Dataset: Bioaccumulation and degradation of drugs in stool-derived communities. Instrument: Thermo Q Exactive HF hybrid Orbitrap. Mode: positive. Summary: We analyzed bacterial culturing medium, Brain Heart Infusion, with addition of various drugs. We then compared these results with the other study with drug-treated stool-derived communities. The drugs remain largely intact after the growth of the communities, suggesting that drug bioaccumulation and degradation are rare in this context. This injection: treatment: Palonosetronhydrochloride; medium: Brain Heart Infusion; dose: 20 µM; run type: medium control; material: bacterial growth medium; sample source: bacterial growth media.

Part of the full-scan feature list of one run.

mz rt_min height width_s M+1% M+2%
365.1801 2.59 1.6e6 3 - -
359.2293 2.59 1.5e6 2 - -
381.2114 2.59 1.1e6 2 - -
368.1800 2.59 1.1e6 2 - -
379.1957 2.59 1.1e6 1 - -
326.1823 2.59 9.9e5 2 - -
245.1498 2.59 9.8e5 4 - -
281.1133 2.59 9.3e5 2 - -
510.2332 2.59 7.7e5 2 - -
275.1005 2.59 7.6e5 2 - -
467.1753 2.59 6.3e5 4 - -
339.1652 2.59 6.0e5 4 - -
348.1595 2.59 5.7e5 4 - -
462.2334 2.59 5.4e5 2 - -
104.0914 2.59 5.3e5 3 - -
280.1292 2.59 5.2e5 2 - -
419.2443 2.59 5.0e5 3 - -
647.3880 2.59 4.5e5 2 - -
383.2292 2.59 4.3e5 3 - -
212.0919 2.59 3.8e5 4 - -
575.3169 2.59 3.6e5 2 - -
252.1093 2.59 4.5e6 4 - -
706.3747 2.59 3.6e6 2 37 -
356.1454 2.59 3.2e6 2 17 -
690.3438 2.59 2.5e6 2 38 -
295.1291 2.59 2.4e6 2 - -
329.1820 2.59 2.2e6 5 21 -
281.0745 2.59 2.0e6 2 - -
148.0969 2.59 1.9e6 3 - -
728.3055 2.59 1.8e6 3 - -
325.1487 2.59 1.7e6 2 - -
310.1762 2.59 1.6e6 2 - -
607.3067 2.59 1.5e6 2 - -
276.1444 2.59 1.4e6 2 - -
330.1298 2.59 1.3e6 2 - -
378.1276 2.59 1.2e6 2 - -
557.8184 2.59 1.2e6 2 78 -
236.9983 2.59 1.2e6 2 - -
472.2045 2.59 1.1e6 2 - -
553.3348 2.59 1.1e6 3 52 -
291.1552 2.59 1.1e6 3 - -
334.1975 2.59 1.0e6 5 - -
218.1137 2.59 1.0e6 1 - -
342.1639 2.59 1.0e6 2 - -
198.0974 2.59 9.1e5 2 - -
174.0875 2.59 8.4e5 3 - -
421.2559 2.59 7.4e5 2 - -
470.3341 2.59 7.3e5 8 - -
144.0656 2.59 7.2e5 3 - -
324.1555 2.59 6.7e5 3 - -
463.2166 2.59 6.5e5 2 - -
417.2344 2.59 5.7e5 10 - -
329.2187 2.59 5.5e5 2 - -
375.2240 2.59 4.8e5 6 - -
215.0164 2.59 4.7e5 2 - -
160.0970 2.59 4.6e5 2 - -
677.3984 2.59 4.6e5 2 - -
353.1804 2.59 4.5e5 4 - -
180.0867 2.59 4.4e5 2 - -
380.1816 2.59 4.3e5 3 - -
451.2174 2.59 3.9e5 2 - -
224.0919 2.59 3.8e5 2 - -
296.1971 2.59 3.5e5 2 - -
189.0871 2.59 3.4e5 4 - -
367.1958 2.59 3.3e5 3 - -
468.2821 2.59 3.3e5 2 - -
134.0813 2.60 4.0e6 2 - -
488.2512 2.60 3.9e6 3 30 -
346.1976 2.60 3.2e6 3 - -
207.0799 2.60 3.1e6 3 - -
251.1062 2.60 2.7e6 2 - -
330.1662 2.60 1.7e6 3 - -
102.0553 2.60 1.5e6 2 - -
395.2029 2.60 1.1e6 3 - -
430.2663 2.60 1.1e6 2 - -
365.1925 2.60 8.2e5 2 - -
479.2981 2.60 7.7e5 2 - -
429.2345 2.60 7.3e5 3 - -
333.1560 2.60 7.1e5 2 - -
542.2462 2.60 6.8e5 2 - -
561.2856 2.60 6.8e5 2 - -
447.2591 2.60 6.6e5 2 - -
321.1853 2.60 6.6e5 7 - -
401.2393 2.60 5.6e5 3 - -
227.1391 2.60 5.3e5 2 - -
422.2139 2.60 4.9e5 2 - -
229.1294 2.60 4.9e5 2 - -
377.1919 2.60 4.8e5 4 - -
322.1431 2.60 4.1e5 4 - -
173.1286 2.60 4.0e5 5 - -
88.0761 2.60 3.8e5 5 - -
242.1501 2.60 3.3e5 4 - -
208.1809 2.60 3.3e5 2 - -
294.1450 2.61 4.8e6 2 16 -
345.2133 2.61 1.6e6 5 - -
391.1974 2.61 1.2e6 3 - -
776.3471 2.61 1.1e6 3 44 -
293.1134 2.61 6.8e5 2 - -
111.5896 2.61 5.8e5 2 - -
284.1608 2.61 4.8e5 3 - -
739.4343 2.61 4.6e5 2 - -
557.3297 2.61 4.4e5 4 - -
459.2447 2.61 4.4e5 3 - -
378.1691 2.61 4.0e5 2 - -
316.1268 2.61 3.6e5 2 - -
399.2240 2.61 3.4e5 2 - -
129.1024 2.61 3.7e6 2 - -
454.2663 2.61 2.9e6 2 23 -
304.1868 2.61 2.6e6 2 - -
197.0896 2.61 2.0e6 2 - -
190.1074 2.61 1.9e6 3 - -
148.0427 2.61 1.3e6 2 - -
157.0972 2.61 1.3e6 2 - -
664.3280 2.61 1.3e6 2 40 -
337.1608 2.61 1.1e6 2 - -
366.1652 2.61 9.5e5 3 39 -
471.1891 2.61 9.5e5 2 - -
368.2297 2.61 9.0e5 4 - -
527.3190 2.61 7.1e5 3 - -
184.0718 2.61 6.7e5 2 - -
417.1919 2.61 6.0e5 2 - -
405.1802 2.61 5.5e5 2 - -
148.0606 2.61 5.3e5 3 - -
231.1705 2.61 4.4e5 11 - -
122.0813 2.61 4.4e5 3 - -
431.2503 2.61 3.9e5 4 - -
746.3725 2.61 3.6e5 2 - -
426.2348 2.61 3.5e5 2 - -
127.0504 2.62 3.2e6 2 - -
387.2715 2.62 2.7e6 2 17 -
258.1449 2.62 2.7e6 2 - -
385.2196 2.62 2.7e6 2 - -
603.3138 2.62 2.6e6 4 - -
401.2872 2.62 2.6e6 4 19 -
351.1764 2.62 2.5e6 4 15 -
578.2493 2.62 2.4e6 2 27 -
302.1712 2.62 2.2e6 3 - -
373.2084 2.62 1.5e6 5 - -
213.1234 2.62 1.4e6 5 - -
355.1976 2.62 1.3e6 2 - -
366.1777 2.62 1.2e6 2 - -
447.2447 2.62 1.1e6 2 - -
776.9270 2.62 1.1e6 2 - -
594.3249 2.62 1.0e6 2 - -
316.1870 2.62 9.7e5 7 - -
391.1826 2.62 9.4e5 2 - -
349.2084 2.62 9.2e5 2 - -
413.2396 2.62 8.4e5 4 - -
409.1819 2.62 8.2e5 2 - -
568.2728 2.62 8.1e5 2 - -
310.1400 2.62 7.4e5 4 - -
784.9382 2.62 7.1e5 2 72 -
471.2203 2.62 6.9e5 2 - -
88.1125 2.62 6.5e5 18 - -
435.2454 2.62 6.5e5 2 - -
505.2149 2.62 6.4e5 2 - -
240.1343 2.62 6.3e5 3 - -
446.2611 2.62 5.8e5 3 - -
176.1043 2.62 5.4e5 3 - -
288.1189 2.62 5.2e5 2 - -
254.1501 2.62 4.5e5 2 - -
507.3010 2.62 4.0e5 4 - -
169.0973 2.63 4.1e6 3 9 -
283.1273 2.63 4.0e6 4 14 -
217.0820 2.63 4.0e6 2 - -
312.1112 2.63 2.7e6 5 16 -
407.2288 2.63 1.7e6 3 30 -
336.1588 2.63 1.4e6 2 - -
285.1445 2.63 1.1e6 3 - -
477.2196 2.63 1.0e6 2 - -
408.1981 2.63 9.3e5 3 - -
520.2977 2.63 9.3e5 2 - -
521.2826 2.63 8.9e5 1 - -
152.0707 2.63 8.4e5 2 - -
632.3225 2.63 8.2e5 2 - -
65.2854 2.63 8.1e5 3 - -
314.1348 2.63 6.9e5 2 - -
112.0997 2.63 6.6e5 2 - -
513.3032 2.63 6.4e5 2 - -
65.2865 2.63 6.4e5 2 - -
256.1293 2.63 6.1e5 3 - -
435.2717 2.63 5.6e5 3 - -
821.3862 2.63 5.1e5 2 - -
534.2588 2.63 4.1e5 3 - -
272.1242 2.63 3.9e5 4 - -
856.4415 2.63 4.7e6 2 43 13
247.1403 2.63 2.3e6 2 - -
763.9136 2.63 1.9e6 3 78 -
518.2462 2.63 1.1e6 2 - -
878.4233 2.63 9.0e5 2 - -
382.2450 2.63 6.1e5 2 - -
600.2672 2.63 5.5e5 2 - -
351.1655 2.63 4.0e5 2 - -
598.3209 2.63 3.5e5 4 - -
253.1125 2.63 3.4e5 3 - -
277.0854 2.64 4.3e6 2 - -
303.1453 2.64 4.1e6 2 - -
578.2854 2.64 2.6e6 2 31 -
761.4363 2.64 1.6e6 3 62 -
280.0905 2.64 1.6e6 2 - -
